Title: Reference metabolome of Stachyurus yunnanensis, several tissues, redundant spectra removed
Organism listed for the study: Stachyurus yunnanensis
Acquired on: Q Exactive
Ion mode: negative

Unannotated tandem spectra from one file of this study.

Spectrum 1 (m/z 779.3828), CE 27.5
59.0139(100)  103.0151(71)  102.9572(4)  61.9883(2)  776.4263(1)  60.0171(1)

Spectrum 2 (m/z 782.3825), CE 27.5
61.9883(100)

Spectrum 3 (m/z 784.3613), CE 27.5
61.9883(100)  721.2341(1)

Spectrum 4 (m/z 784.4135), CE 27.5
61.9884(100)  784.4226(2)  80.9652(1)

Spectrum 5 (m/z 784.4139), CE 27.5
61.9884(100)  80.9652(1)  784.4219(1)

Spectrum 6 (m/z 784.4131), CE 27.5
61.9883(100)  80.9652(4)  784.4208(3)  225.0081(1)

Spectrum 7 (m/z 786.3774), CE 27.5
61.9883(100)  125.0247(2)  169.0147(2)  96.9601(1)

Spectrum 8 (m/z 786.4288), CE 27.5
61.9884(100)  85.0045(1)

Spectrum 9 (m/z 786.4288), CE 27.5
61.9883(100)

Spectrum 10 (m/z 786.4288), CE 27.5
61.9884(100)

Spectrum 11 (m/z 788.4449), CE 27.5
61.9884(100)  80.9653(2)  88.9883(1)

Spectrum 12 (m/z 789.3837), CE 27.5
61.9884(100)  209.1184(54)  307.1917(20)  227.1292(15)  543.2794(12)  789.3849(9)
225.1128(8)  253.0939(7)  71.0138(6)  735.3965(6)  445.2071(6)  151.1123(6)
59.0138(4)  171.1032(4)  753.4106(4)  343.0008(4)  211.1360(3)  167.1381(3)

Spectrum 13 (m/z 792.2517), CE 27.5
61.9883(100)

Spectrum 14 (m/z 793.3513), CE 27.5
88.9881(100)  60.9931(20)  116.9287(18)  59.0138(13)  61.9883(6)  103.0150(5)
89.0246(4)  103.0041(4)  301.0003(3)  69.0669(3)  209.1186(2)  99.9260(2)
169.0141(2)  85.0044(2)  125.0246(2)  87.0091(2)  275.0200(1)  69.0629(1)

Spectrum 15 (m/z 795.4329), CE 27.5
116.9287(100)  99.9259(10)  117.0194(3)  117.9288(2)  73.0295(1)

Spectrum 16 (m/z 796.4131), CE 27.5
61.9883(100)

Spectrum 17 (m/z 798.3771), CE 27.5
61.9883(100)

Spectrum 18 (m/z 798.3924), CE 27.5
61.9883(100)

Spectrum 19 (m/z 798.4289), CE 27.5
61.9884(100)

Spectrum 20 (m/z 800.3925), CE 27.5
61.9883(100)

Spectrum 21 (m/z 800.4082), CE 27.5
61.9883(100)

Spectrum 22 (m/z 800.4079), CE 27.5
61.9883(100)

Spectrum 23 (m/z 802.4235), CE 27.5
61.9883(100)

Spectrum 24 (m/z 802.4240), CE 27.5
61.9883(100)

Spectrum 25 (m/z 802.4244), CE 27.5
61.9884(100)  209.1185(2)  277.2181(2)

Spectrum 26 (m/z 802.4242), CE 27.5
61.9883(100)

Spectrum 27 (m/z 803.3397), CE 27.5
96.9602(100)  79.9574(4)  78.9591(3)  82.9543(3)  209.1186(2)  61.9883(1)

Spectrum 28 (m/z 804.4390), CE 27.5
61.9883(100)  80.9651(2)

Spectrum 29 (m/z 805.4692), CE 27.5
59.0139(100)  103.0151(52)  96.9603(3)  61.9883(2)  207.9533(1)  730.1650(1)
109.9090(1)

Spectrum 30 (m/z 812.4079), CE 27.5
61.9883(100)

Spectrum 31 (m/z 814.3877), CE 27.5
61.9883(100)

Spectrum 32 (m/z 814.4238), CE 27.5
61.9883(100)  69.1560(1)

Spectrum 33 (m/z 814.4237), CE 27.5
61.9883(100)  75.0087(1)

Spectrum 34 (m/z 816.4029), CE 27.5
61.9883(100)

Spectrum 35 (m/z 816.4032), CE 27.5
61.9883(100)

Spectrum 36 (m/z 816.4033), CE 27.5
61.9883(100)

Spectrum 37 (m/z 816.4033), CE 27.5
61.9883(100)  59.0138(1)

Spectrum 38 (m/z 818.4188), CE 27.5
61.9883(100)

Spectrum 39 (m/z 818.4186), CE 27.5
61.9883(100)  80.9652(3)  225.0079(1)

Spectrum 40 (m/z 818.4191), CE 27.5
61.9883(100)  80.9652(2)

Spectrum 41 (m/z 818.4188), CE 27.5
61.9883(100)

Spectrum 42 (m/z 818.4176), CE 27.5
61.9883(100)  80.9652(5)  225.0078(2)  94.9809(1)  79.9574(1)

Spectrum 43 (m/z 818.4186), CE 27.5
61.9883(100)

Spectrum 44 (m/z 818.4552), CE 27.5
61.9883(100)

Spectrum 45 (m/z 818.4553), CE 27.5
61.9883(100)

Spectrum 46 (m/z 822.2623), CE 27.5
61.9884(100)

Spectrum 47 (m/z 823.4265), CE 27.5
85.0044(100)  209.1185(55)  291.1967(31)  82.9542(22)  84.9512(21)  227.1294(15)
253.0932(12)  225.1133(12)  207.1029(10)  71.0141(10)  293.2129(9)  96.9602(9)
61.9883(8)  59.0138(5)  171.1031(5)  755.4218(5)  169.0143(4)  235.0828(4)

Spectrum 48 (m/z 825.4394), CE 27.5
59.0139(100)  103.0151(60)  61.9885(3)

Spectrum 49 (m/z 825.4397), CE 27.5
59.0139(100)  103.0151(69)  85.0045(1)  61.9884(1)  75.0088(1)

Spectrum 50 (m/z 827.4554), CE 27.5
59.0139(100)  103.0151(62)

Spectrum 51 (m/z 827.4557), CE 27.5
59.0139(100)  103.0151(56)  75.0090(1)

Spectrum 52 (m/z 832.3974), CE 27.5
61.9883(100)

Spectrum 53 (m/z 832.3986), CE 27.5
61.9883(100)

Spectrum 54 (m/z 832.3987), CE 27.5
61.9883(100)  209.1188(1)

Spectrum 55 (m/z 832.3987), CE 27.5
61.9883(100)

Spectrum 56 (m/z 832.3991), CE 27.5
61.9883(100)  209.1187(3)  207.1035(1)  59.0138(1)

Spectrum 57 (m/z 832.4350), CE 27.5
61.9884(100)  209.1192(1)

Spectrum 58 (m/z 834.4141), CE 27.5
61.9883(100)  82.9544(1)  96.9602(1)

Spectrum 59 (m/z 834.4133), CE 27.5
61.9883(100)

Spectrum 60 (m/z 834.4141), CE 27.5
61.9884(100)

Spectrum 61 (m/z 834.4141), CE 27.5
61.9883(100)  130.0876(2)  322.2029(2)  209.1187(1)

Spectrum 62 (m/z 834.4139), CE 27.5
61.9883(100)

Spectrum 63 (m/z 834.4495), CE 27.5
61.9883(100)  96.9602(5)  78.9190(2)  80.9168(1)

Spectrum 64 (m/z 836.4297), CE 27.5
61.9883(100)

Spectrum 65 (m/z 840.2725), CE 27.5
61.9883(100)

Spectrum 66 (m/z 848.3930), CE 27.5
61.9883(100)  96.9602(1)

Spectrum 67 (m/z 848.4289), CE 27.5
61.9883(100)

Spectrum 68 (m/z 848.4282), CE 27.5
61.9883(100)

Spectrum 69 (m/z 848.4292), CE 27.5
61.9883(100)  209.1181(1)

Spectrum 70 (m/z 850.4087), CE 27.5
61.9883(100)  96.9601(1)

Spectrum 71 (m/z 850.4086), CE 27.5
61.9884(100)

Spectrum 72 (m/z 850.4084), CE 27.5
61.9883(100)

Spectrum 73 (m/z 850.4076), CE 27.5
61.9883(100)

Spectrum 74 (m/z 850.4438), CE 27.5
61.9884(100)  96.9602(2)
